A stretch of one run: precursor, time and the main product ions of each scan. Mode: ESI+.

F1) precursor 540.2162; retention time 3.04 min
<masses>261.1204 280.0956 281.0995 283.1048 284.1076 410.1505</masses>
<heights>7 23 5 100 8 4</heights>

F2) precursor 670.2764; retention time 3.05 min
<masses>233.0798 261.1247 277.1002 279.1579 280.0958 281.1020 283.0944 299.0781 301.1137 362.0522 403.6871 410.1497 410.6557 411.1618 413.1021 413.6524 431.0875 540.6957 622.0196 623.0254 624.9687 641.0211</masses>
<heights>13 12 11 10 100 26 12 13 16 13 12 58 39 33 13 11 11 13 22 13 11 10</heights>

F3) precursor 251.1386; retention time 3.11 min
<masses>98.0579 108.0552 109.1025 134.9828 136.0091 144.0841 157.0782 169.0304 188.0831 190.0671 205.1291 209.0613 211.1406 212.1461 220.1065 223.1611 233.1230 236.1098 237.0924 241.1238 248.1284 249.1150</masses>
<heights>15 14 12 14 12 17 16 12 17 16 13 14 100 24 15 12 23 19 13 13 47 18</heights>

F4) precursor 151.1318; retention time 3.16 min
<masses>105.0579 106.0598 107.0686 111.0107 119.0718 120.0806 121.0892 123.0548 132.0037 134.0954 134.9458 135.1039 136.1073 137.0298 137.1067 143.0658 149.0593 151.1301</masses>
<heights>6 6 7 7 6 8 5 4 13 19 5 100 11 5 5 5 6 23</heights>

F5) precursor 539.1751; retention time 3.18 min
<masses>142.9396 207.0030 222.9618 223.0955 240.0894 243.1333 276.0143 276.9873 277.0999 286.0630 295.2029 303.0782 309.1304 313.1914 327.2253 419.2180 420.2304 421.2309 477.1075 494.2425 537.1680 539.1703</masses>
<heights>6 4 5 6 5 6 5 5 5 6 5 6 5 4 6 26 12 5 5 6 5 100</heights>

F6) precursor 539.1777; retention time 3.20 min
<masses>186.0822 187.0907 222.0742 224.0954 225.0677 261.0628 271.1459 272.1266 278.0117 287.1411 317.0741 327.2507 331.1685 338.2758 351.1672 369.9662 419.2249 420.2366 421.2272 491.6709 522.9780 539.1723</masses>
<heights>5 5 5 5 5 5 5 5 5 4 5 6 5 5 4 5 24 10 5 5 5 100</heights>

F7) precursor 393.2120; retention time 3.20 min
<masses>136.0647 149.0244 158.0598 174.9837 190.0065 212.1486 245.9186 248.8956 276.9807 279.0513 303.1718 312.0479 313.1527 328.6851 337.8074 339.0192 340.0000 349.0057 353.9848 371.3647 379.0088 393.2082</masses>
<heights>8 13 8 10 8 8 9 7 9 7 8 9 7 9 8 9 10 17 8 7 9 100</heights>

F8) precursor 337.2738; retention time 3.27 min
<masses>153.0659 175.0232 180.9947 211.1440 249.0873 251.1047 267.1005 285.1078 295.0964 301.1758 303.1210 304.1221 309.1614 313.1062 313.1986 314.1047 314.2150 316.1181 318.1702 331.1163 335.1754 337.2702</masses>
<heights>17 12 12 12 12 13 21 31 39 17 51 22 11 100 12 12 12 12 13 68 13 37</heights>

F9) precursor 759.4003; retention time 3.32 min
<masses>233.1234 249.0891 267.1006 268.1033 285.1115 286.1129 293.1152 303.1209 311.1284 329.1370 339.1210 340.1179 357.1320 358.1353 375.1411 376.1450 549.2046 549.2572 550.2522 551.2592 567.2678 568.2713</masses>
<heights>12 24 53 16 64 18 34 55 19 33 20 14 50 17 75 25 11 100 30 11 75 38</heights>

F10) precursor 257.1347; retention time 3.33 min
<masses>103.0785 104.0750 107.0480 112.0258 120.0162 120.1187 137.1044 152.0704 155.0371 169.0278 181.0296 193.1359 207.0433 209.1102 213.1035 227.1118 230.1148 239.1207 242.1137 248.1274 248.2651 257.1363</masses>
<heights>16 14 14 15 16 14 14 15 15 14 14 15 15 14 15 15 16 16 14 100 18 25</heights>

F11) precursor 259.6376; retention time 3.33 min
<masses>150.1328 165.1395 173.0123 177.0724 183.1458 198.0819 204.0531 207.0414 211.1408 225.1276 230.1178 235.1658 239.1199 243.1522 248.1264 248.1867 248.2291 249.0889 249.1298 250.3138 256.1186 257.1331</masses>
<heights>9 13 8 8 8 8 9 9 13 8 12 7 17 9 100 8 7 9 8 7 9 36</heights>

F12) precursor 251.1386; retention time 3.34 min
<masses>98.0605 105.9943 107.0727 144.0172 154.0771 155.1166 169.0950 178.1253 179.0721 179.1574 211.1431 220.1006 226.1380 227.0997 230.0906 230.1118 230.9367 232.1177 233.1230 234.1262 248.1263 249.1006</masses>
<heights>26 10 12 10 11 11 12 10 11 12 100 11 14 10 10 12 11 10 47 18 57 22</heights>

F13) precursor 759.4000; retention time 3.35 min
<masses>233.1249 249.0911 267.0988 268.1072 285.1084 286.1094 293.1154 303.1208 304.1241 311.1271 313.1964 329.1355 339.1209 357.1322 375.1443 376.1423 548.2451 549.2577 550.2571 553.1505 567.2659 568.2770</masses>
<heights>13 20 45 13 30 13 14 18 14 38 14 22 23 48 52 12 13 100 42 13 63 30</heights>

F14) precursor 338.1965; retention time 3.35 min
<masses>140.1082 142.0133 177.0512 231.0274 249.0870 253.0806 263.0656 267.1010 269.1247 285.1114 295.0944 296.0983 297.1258 303.1202 313.1058 313.1600 314.1109 314.3233 315.1288 331.1161 332.1180 335.6822</masses>
<heights>10 10 9 10 28 21 10 17 13 29 49 18 20 21 82 10 17 11 14 100 28 10</heights>

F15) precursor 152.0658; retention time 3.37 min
<masses>64.0509 88.9649 104.0060 107.9745 108.0303 108.0800 110.0858 110.9729 120.0772 126.9732 134.0962 135.1031 136.1072 138.0521 149.1176 150.0146 150.1271</masses>
<heights>4 5 8 9 10 8 6 9 15 7 22 76 25 9 6 7 100</heights>

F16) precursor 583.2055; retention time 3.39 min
<masses>131.0031 154.9899 199.0942 223.1431 241.0710 253.9445 282.9278 301.0375 355.0003 355.1841 390.0960 393.9655 447.4918 458.0488 463.2465 480.9973 503.2292 504.2387 506.4846 543.1116 580.3121 583.2005</masses>
<heights>6 6 5 6 6 6 6 5 6 6 7 7 6 6 26 5 5 5 6 5 6 100</heights>

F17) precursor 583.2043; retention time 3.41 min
<masses>144.0744 176.0779 283.1219 288.9617 290.8932 341.2361 346.9841 390.0449 393.1206 393.9778 401.4906 417.0226 443.1870 451.5002 463.2481 464.2504 481.2287 493.0885 518.8854 523.0827 566.0139 583.1976</masses>
<heights>8 6 6 7 6 6 7 7 7 7 8 6 6 10 23 10 8 7 8 7 7 100</heights>

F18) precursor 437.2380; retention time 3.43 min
<masses>141.0969 162.0176 217.0787 227.0877 229.0985 232.0237 240.0125 241.1299 253.0923 260.0225 283.9130 295.1928 322.2979 353.9476 396.9696 411.0498 417.0594 417.2708 418.0245 427.0267 427.5247 437.2341</masses>
<heights>8 8 9 9 8 12 9 8 8 8 11 8 8 10 8 8 9 8 39 9 9 100</heights>

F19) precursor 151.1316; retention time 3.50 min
<masses>105.0743 106.0615 108.0759 120.0777 121.0845 122.0919 128.0227 132.0042 132.9649 134.0940 134.9435 135.1045 136.1053 142.0085 151.1305</masses>
<heights>9 7 5 10 7 13 4 15 5 49 10 100 26 8 37</heights>

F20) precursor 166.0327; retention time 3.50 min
<masses>105.0702 108.0883 111.0254 113.0222 121.0094 124.0192 124.0813 125.9853 131.0898 133.0911 136.1042 137.0275 143.9931 147.0398 148.1132 148.9962 149.0156 151.0052 153.0486 164.0123 164.1395 166.0304</masses>
<heights>15 12 12 9 13 15 12 9 14 10 9 11 14 12 11 9 15 17 12 22 24 100</heights>

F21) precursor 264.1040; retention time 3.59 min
<masses>94.0686 119.0392 120.0788 129.0492 130.0640 131.0487 151.0458 154.0350 159.0396 160.0508 168.0374 169.0574 172.1088 185.0628 195.8919 199.0604 204.0556 218.2501 245.1272 262.0940 262.1855 264.1017</masses>
<heights>4 5 6 6 4 6 7 4 4 6 4 9 7 4 5 6 5 4 6 19 4 100</heights>

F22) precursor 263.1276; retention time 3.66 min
<masses>103.0568 119.0740 120.0554 130.0619 135.0082 151.0119 154.0779 172.0842 175.0390 176.9982 180.9412 187.1275 189.1107 205.0863 215.1157 218.1238 220.0002 221.0803 222.0862 238.9438 261.1225 263.1257</masses>
<heights>10 8 9 8 8 8 9 8 10 8 10 8 8 8 12 8 10 15 8 9 18 100</heights>

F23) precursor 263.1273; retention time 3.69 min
<masses>86.9510 91.0569 116.9316 119.0479 123.0438 131.0009 136.0749 136.9320 138.0638 143.0730 154.0757 165.0027 167.0310 179.0070 182.9088 203.0621 207.0976 219.1891 238.9715 245.1142 248.9146 263.1241</masses>
<heights>13 10 8 8 10 9 12 9 10 8 8 8 8 8 8 9 7 10 7 7 7 100</heights>

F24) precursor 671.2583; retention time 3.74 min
<masses>153.1298 283.1086 293.0118 363.0397 427.2736 449.4558 454.0284 455.0000 483.9525 502.5687 526.8446 544.2625 551.2976 551.4313 569.2974 572.3001 573.0812 583.1874 583.9807 617.2360 623.0166 671.2531</masses>
<heights>5 5 6 5 5 5 6 5 5 5 5 5 19 6 5 6 5 5 5 5 10 100</heights>

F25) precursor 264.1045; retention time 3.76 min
<masses>115.0368 120.0814 126.0800 129.0506 138.0581 142.0424 151.0461 152.9994 153.0642 154.0743 159.0433 160.0504 169.0035 169.0571 177.0233 187.0123 190.0559 199.0589 201.1367 217.1341 245.1275 264.1011</masses>
<heights>3 6 3 4 5 3 4 3 3 3 3 6 4 4 3 5 3 8 4 3 10 100</heights>

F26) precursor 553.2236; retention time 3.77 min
<masses>227.1117 245.1279 246.1276 261.1015 264.0983 267.1035 289.0909 297.1071 306.1212 307.1131 309.0975 310.1525 311.0969 325.1131 327.1085 328.1104 371.1081 460.1685 533.2106 534.2133 551.2241 553.2180</masses>
<heights>9 9 8 10 17 20 18 14 63 27 27 7 8 18 68 11 11 8 21 9 79 100</heights>

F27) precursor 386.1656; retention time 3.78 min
<masses>245.1277 264.1012 265.1049 283.0742 301.0843 319.0961</masses>
<heights>7 100 9 12 15 11</heights>

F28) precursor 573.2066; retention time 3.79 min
<masses>245.1321 267.1047 283.0735 284.0799 285.0817 299.0762 301.0849 302.0882 303.0906 303.1136 313.1035 319.0948 320.1006 325.0710 327.2297 329.0806 330.0780 331.0974 347.0915 348.0920 527.1936 528.1970</masses>
<heights>5 5 69 5 6 7 79 19 5 5 6 63 11 5 15 100 18 5 69 16 22 9</heights>

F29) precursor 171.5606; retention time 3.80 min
<masses>91.0550 98.0535 103.0530 106.0230 107.0583 128.0452 129.0511 130.0666 132.0005 140.0398 142.0384 146.0255 147.0181 148.9500 151.0451 153.0412 153.9906 156.0820 160.0506 161.0589 165.0027 169.0557</masses>
<heights>13 10 10 10 10 14 11 10 30 11 17 10 9 11 39 11 9 10 100 13 10 51</heights>

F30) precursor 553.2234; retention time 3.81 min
<masses>121.1087 135.0683 227.1146 245.1251 261.0951 264.0955 283.0718 289.0829 290.1030 301.0825 306.1175 307.1060 309.0975 311.1364 312.1394 325.1138 327.1116 371.1188 373.1092 386.1505 551.2126 553.2170</masses>
<heights>13 11 20 100 11 23 12 15 13 17 16 26 25 22 17 17 17 13 11 12 12 52</heights>

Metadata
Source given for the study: mixed oral bacterial isolates
MS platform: maXis
Material: biofilm extract
Title: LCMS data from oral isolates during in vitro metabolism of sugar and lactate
